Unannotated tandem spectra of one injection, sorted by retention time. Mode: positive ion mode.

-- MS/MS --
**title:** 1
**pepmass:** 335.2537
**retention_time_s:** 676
m/e|Rel. Int.
127.886|8
164.994|11
169.061|8
189.010|11
295.194|66
295.240|10
296.197|20
313.206|100
314.207|18
331.212|33

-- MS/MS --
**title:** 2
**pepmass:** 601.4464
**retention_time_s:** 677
m/e|Rel. Int.
319.193|13
337.207|17
341.304|9
343.192|100
344.197|26
345.208|72
346.212|27
361.205|17
363.221|21
364.221|12

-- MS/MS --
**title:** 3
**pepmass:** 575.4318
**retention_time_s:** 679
m/e|Rel. Int.
237.117|10
319.196|57
320.200|17
331.215|17
337.206|100
338.208|27
355.215|13
363.222|9
573.413|11
573.442|10

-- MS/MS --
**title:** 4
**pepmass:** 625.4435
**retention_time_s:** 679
m/e|Rel. Int.
343.194|8
367.191|9
368.198|5
369.208|18
387.218|5
477.988|7
540.002|11
541.009|6
622.028|100
623.029|38

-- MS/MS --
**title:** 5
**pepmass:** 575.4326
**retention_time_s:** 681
m/e|Rel. Int.
135.120|13
181.101|10
232.983|9
319.190|50
320.196|14
337.205|100
338.213|29
355.219|15
450.209|11
506.277|8

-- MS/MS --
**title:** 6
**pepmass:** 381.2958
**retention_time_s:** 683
m/e|Rel. Int.
127.990|25
295.194|64
296.191|20
313.203|100
331.213|59
337.200|21
343.193|32
345.216|22
360.240|24
381.295|37

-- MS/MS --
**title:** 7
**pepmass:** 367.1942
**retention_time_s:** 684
m/e|Rel. Int.
112.989|19
131.018|25
207.078|19
271.108|19
281.222|19
319.196|45
337.208|100
338.203|32
343.189|23
367.196|42

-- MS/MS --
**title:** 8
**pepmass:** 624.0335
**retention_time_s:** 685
m/e|Rel. Int.
331.954|2
343.195|3
393.969|3
455.984|3
475.992|4
477.988|5
540.005|13
558.014|5
622.029|100
624.034|3

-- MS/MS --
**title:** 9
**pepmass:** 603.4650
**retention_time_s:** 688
m/e|Rel. Int.
319.192|27
320.193|8
321.209|73
322.212|14
337.202|35
338.208|14
339.220|100
340.222|14
357.231|23
358.232|9

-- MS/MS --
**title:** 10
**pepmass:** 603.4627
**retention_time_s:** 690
m/e|Rel. Int.
319.193|10
321.207|65
322.212|15
325.210|4
337.202|11
338.208|5
339.219|100
340.222|21
357.228|21
358.236|7

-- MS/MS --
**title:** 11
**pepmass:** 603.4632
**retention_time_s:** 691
m/e|Rel. Int.
319.194|10
321.209|65
322.213|18
325.208|5
337.202|7
339.219|100
340.223|22
341.224|5
357.230|22
358.233|5

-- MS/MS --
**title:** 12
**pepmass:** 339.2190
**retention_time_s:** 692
m/e|Rel. Int.
140.996|12
142.993|13
164.024|14
170.998|18
174.988|19
185.004|15
321.126|13
321.209|32
337.198|21
339.218|100

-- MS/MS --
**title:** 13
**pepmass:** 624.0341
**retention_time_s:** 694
m/e|Rel. Int.
393.968|3
413.977|3
415.970|3
455.985|2
475.995|3
477.988|7
540.005|13
558.017|5
622.028|100
624.029|3

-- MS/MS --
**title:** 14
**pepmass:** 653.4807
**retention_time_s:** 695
m/e|Rel. Int.
349.221|3
355.245|4
368.195|3
369.206|10
371.226|100
372.228|27
373.228|5
389.236|20
390.240|8
651.428|3

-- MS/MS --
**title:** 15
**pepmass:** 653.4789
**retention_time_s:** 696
m/e|Rel. Int.
355.241|3
357.239|3
369.205|10
370.207|4
371.225|100
372.227|35
373.221|10
387.219|4
389.234|32
390.240|3

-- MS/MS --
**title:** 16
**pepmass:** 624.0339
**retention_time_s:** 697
m/e|Rel. Int.
413.977|2
415.971|2
455.985|3
475.993|3
477.987|6
540.005|14
541.013|2
558.013|4
622.029|100
624.032|3

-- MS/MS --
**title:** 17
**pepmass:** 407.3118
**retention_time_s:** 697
m/e|Rel. Int.
321.209|100
322.210|15
337.193|12
339.220|100
340.224|35
341.218|8
357.231|17
369.209|8
371.223|17
389.231|9

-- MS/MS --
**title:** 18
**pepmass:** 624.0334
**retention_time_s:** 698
m/e|Rel. Int.
393.969|3
413.975|3
455.988|2
475.993|3
477.990|5
540.005|12
541.011|2
558.015|5
622.029|100
624.036|2

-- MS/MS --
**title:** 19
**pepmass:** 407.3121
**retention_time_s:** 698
m/e|Rel. Int.
113.004|8
169.028|12
321.210|59
322.213|24
339.220|100
340.222|37
357.235|27
358.234|9
371.223|14
407.309|8

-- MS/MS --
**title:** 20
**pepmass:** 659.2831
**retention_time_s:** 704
m/e|Rel. Int.
165.043|10
321.215|13
325.032|9
336.163|10
337.272|19
339.224|12
353.229|16
366.238|14
377.236|10
659.287|100

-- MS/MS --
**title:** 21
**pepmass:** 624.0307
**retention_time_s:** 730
m/e|Rel. Int.
393.969|4
413.978|2
455.986|3
475.991|5
477.987|5
540.005|14
541.008|2
558.015|4
622.028|100
624.034|3

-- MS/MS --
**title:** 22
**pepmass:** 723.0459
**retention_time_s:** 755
m/e|Rel. Int.
146.982|23
184.074|42
280.259|7
502.496|18
503.505|8
520.502|9
542.489|100
543.488|21
666.478|71
667.484|20

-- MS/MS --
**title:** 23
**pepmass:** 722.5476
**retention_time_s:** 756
m/e|Rel. Int.
146.983|24
184.073|78
502.496|12
520.505|14
539.513|10
542.490|100
543.491|21
666.483|83
667.478|26
722.553|12

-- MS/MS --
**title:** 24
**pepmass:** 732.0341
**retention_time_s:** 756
m/e|Rel. Int.
104.108|9
184.072|100
322.118|10
423.044|10
471.791|14
502.505|11
520.508|11
521.265|12
700.414|9
732.026|9

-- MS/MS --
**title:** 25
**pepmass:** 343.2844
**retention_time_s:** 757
m/e|Rel. Int.
98.983|9
125.002|19
184.072|100
185.075|13
185.114|6
241.149|6
256.264|11
264.267|67
264.307|6
265.268|11

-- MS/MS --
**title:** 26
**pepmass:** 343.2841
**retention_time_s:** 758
m/e|Rel. Int.
125.000|15
131.040|6
155.041|6
175.154|6
177.130|6
184.072|100
199.010|6
216.885|6
256.265|6
264.266|62

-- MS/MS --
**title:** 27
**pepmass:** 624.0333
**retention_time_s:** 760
m/e|Rel. Int.
393.971|4
413.976|3
415.972|2
455.984|3
475.991|3
477.988|4
540.005|13
558.017|4
622.029|100
624.034|3

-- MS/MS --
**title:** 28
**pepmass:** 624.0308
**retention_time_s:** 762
m/e|Rel. Int.
393.969|3
413.977|3
415.974|2
455.986|3
475.992|4
477.987|6
540.004|14
558.017|5
622.029|100
624.032|3

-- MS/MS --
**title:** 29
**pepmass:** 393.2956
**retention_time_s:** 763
m/e|Rel. Int.
180.956|17
182.860|7
222.017|15
264.253|7
281.176|8
286.162|7
362.257|13
371.259|16
371.782|9
393.294|100

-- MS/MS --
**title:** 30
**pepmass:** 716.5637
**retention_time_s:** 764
m/e|Rel. Int.
184.072|58
252.267|33
264.267|100
265.275|10
282.273|12
506.491|12
518.489|27
520.495|10
536.501|15
537.506|11

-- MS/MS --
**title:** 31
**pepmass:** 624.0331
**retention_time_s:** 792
m/e|Rel. Int.
393.972|2
413.974|2
415.974|2
455.983|2
475.993|4
477.987|6
540.005|14
558.018|5
622.028|100
624.033|3

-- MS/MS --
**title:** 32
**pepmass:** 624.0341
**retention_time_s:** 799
m/e|Rel. Int.
393.970|4
455.985|2
475.995|3
477.988|7
540.005|15
541.011|2
558.015|5
622.029|100
624.030|2

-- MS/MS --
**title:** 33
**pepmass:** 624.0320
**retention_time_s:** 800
m/e|Rel. Int.
393.968|2
415.973|3
455.986|4
475.992|3
477.986|5
540.005|12
541.009|2
558.015|3
622.028|100
624.032|3

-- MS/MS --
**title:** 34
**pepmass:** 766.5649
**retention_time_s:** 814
m/e|Rel. Int.
104.112|7
107.971|9
130.140|7
184.072|100
185.075|15
342.327|9
431.274|11
525.962|8
627.531|9
671.925|8

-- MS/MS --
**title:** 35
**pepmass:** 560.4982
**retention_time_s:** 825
m/e|Rel. Int.
124.089|12
169.024|11
176.069|11
217.049|11
267.935|10
357.814|10
513.350|10
519.102|10
558.289|11
560.494|100

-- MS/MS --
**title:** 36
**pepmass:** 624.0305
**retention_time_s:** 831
m/e|Rel. Int.
393.968|3
415.972|3
455.988|4
475.989|3
477.990|5
540.006|13
541.007|2
558.016|6
622.028|100
624.030|3

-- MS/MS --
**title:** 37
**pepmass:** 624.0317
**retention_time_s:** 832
m/e|Rel. Int.
393.969|3
415.974|2
455.987|2
475.994|3
477.989|5
540.004|10
558.015|4
622.028|100
624.034|3

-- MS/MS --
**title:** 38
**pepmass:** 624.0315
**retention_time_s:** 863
m/e|Rel. Int.
393.970|3
413.975|3
415.971|3
455.987|3
475.995|3
477.987|6
540.005|12
541.010|3
558.016|5
622.028|100

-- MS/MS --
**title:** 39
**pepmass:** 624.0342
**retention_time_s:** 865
m/e|Rel. Int.
393.969|3
415.973|3
455.986|3
475.991|3
477.990|5
540.007|13
558.015|6
622.029|100
624.033|3

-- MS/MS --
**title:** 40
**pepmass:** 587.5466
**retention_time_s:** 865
m/e|Rel. Int.
219.139|9
306.144|11
306.277|11
413.993|10
455.966|12
475.990|23
539.971|13
558.012|26
584.890|12
587.542|100

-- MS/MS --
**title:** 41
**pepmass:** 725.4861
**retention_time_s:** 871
m/e|Rel. Int.
157.120|33
380.739|35
409.273|35
438.288|35
500.308|33
525.353|36
641.487|34
720.081|41
723.182|41
725.491|100

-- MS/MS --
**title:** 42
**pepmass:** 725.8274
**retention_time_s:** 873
m/e|Rel. Int.
349.212|10
438.788|11
468.296|12
562.855|10
637.962|10
685.437|11
722.483|11
722.524|13
722.714|12
725.835|100

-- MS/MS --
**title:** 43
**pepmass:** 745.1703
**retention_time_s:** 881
m/e|Rel. Int.
164.012|14
351.727|12
423.247|13
611.422|12
690.156|14
703.732|14
725.474|12
727.524|12
743.284|12
745.172|100

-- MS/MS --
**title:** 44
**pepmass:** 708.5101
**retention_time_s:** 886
m/e|Rel. Int.
439.200|42
440.208|17
495.265|43
496.270|50
551.328|67
552.330|41
607.390|100
608.397|17
663.449|74
664.458|60

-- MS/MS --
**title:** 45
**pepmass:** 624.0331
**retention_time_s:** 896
m/e|Rel. Int.
331.951|4
393.973|3
413.979|4
415.973|5
475.989|5
477.985|7
540.002|13
558.012|6
622.029|100
624.032|3

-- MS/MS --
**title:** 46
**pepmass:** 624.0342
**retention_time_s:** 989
m/e|Rel. Int.
393.970|3
413.977|2
415.974|3
455.984|2
475.994|4
477.988|5
540.005|12
558.015|3
622.029|100
624.031|3

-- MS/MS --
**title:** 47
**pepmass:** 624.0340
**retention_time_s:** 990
m/e|Rel. Int.
393.970|2
415.972|3
455.986|3
475.994|3
477.989|5
540.005|11
558.016|3
622.029|100
624.032|3

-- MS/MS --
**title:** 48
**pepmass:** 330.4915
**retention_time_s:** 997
m/e|Rel. Int.
128.870|19
172.861|74
190.871|100
200.869|19
201.864|18
202.869|17
208.882|88
226.895|32
246.864|35
264.871|46

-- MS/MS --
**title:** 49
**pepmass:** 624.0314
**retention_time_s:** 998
m/e|Rel. Int.
393.971|2
455.985|3
475.994|3
477.987|4
540.005|11
558.016|4
622.029|100

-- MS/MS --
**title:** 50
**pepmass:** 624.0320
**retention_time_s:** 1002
m/e|Rel. Int.
393.969|3
413.975|2
415.971|2
455.986|3
475.990|2
477.988|6
540.004|12
558.014|4
622.029|100
624.033|3

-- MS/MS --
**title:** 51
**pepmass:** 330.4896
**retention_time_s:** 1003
m/e|Rel. Int.
162.873|18
172.862|28
189.872|18
190.871|100
202.872|25
208.881|48
218.867|34
226.896|20
246.860|31
264.870|18

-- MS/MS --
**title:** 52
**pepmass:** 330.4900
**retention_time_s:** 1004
m/e|Rel. Int.
156.862|44
172.861|58
173.869|31
190.872|100
202.871|44
204.882|26
208.882|63
226.892|34
246.858|33
264.873|32

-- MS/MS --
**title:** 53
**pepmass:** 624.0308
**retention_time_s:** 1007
m/e|Rel. Int.
393.971|3
455.985|3
475.992|3
477.988|5
540.006|12
558.016|4
622.028|100
624.030|3

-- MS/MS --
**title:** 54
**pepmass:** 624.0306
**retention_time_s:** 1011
m/e|Rel. Int.
393.968|3
413.974|2
455.987|2
475.992|3
477.989|5
540.004|11
558.016|4
622.028|100
624.031|2

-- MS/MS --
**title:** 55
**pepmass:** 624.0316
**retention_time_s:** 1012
m/e|Rel. Int.
393.969|3
455.987|2
475.992|3
477.986|5
540.004|13
541.008|2
558.014|4
622.028|100

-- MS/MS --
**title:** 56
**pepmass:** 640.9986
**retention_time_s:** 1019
m/e|Rel. Int.
323.322|47
419.856|47
452.969|49
469.006|55
478.762|49
517.989|54
522.498|70
566.192|50
602.029|100
622.040|71

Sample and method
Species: Mus musculus
Acquired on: maXis
Preparation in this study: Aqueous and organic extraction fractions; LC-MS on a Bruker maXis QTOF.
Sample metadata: extract: aqueous
Data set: Mouse dataset
Keywords: Mouse
